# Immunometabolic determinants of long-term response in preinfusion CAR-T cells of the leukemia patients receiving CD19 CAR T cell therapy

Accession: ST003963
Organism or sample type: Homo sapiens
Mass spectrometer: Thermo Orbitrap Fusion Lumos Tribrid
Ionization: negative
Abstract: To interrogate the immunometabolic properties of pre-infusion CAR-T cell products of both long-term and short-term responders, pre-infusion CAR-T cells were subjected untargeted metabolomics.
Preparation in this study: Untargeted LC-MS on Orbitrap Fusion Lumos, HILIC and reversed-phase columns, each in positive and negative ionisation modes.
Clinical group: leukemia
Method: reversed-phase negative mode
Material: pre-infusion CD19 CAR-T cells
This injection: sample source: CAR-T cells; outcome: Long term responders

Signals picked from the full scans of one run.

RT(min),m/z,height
9.69,647.0525,4.9e4
9.69,572.9992,4.9e4
9.72,201.6853,3.5e5
9.72,202.1103,1.6e5
9.72,808.2864,1.2e5
9.72,351.1207,1.0e5
9.72,201.9081,8.9e4
9.72,202.1227,7.9e4
9.72,202.1325,7.8e4
9.72,416.9812,5.4e4
9.73,607.0229,4.9e4
9.75,116.9318,5.3e4
9.75,599.0149,5.0e4
9.78,281.0049,5.6e4
9.78,202.0740,5.3e4
9.83,202.0484,3.6e5
9.83,202.0550,3.3e5
9.83,202.4721,2.7e5
9.83,202.0516,2.4e5
9.83,202.1117,2.0e5
9.83,808.3131,1.9e5
9.83,344.9810,5.2e4
9.84,202.1026,3.2e5
9.84,201.3522,1.6e5
9.84,803.5670,1.0e5
9.84,543.0283,6.2e4
9.84,325.1847,5.4e4
9.84,319.0197,5.3e4
9.84,380.9809,5.1e4
9.86,116.9332,5.0e4
9.88,808.2859,8.9e4
9.89,201.6851,3.0e5
9.89,310.9778,7.4e4
9.89,266.9885,5.9e4
9.89,527.0351,5.1e4
9.90,683.0327,5.4e4
9.93,258.9817,5.2e4
9.95,294.9829,5.1e4
9.95,547.0596,4.9e4
9.95,831.5970,4.9e4
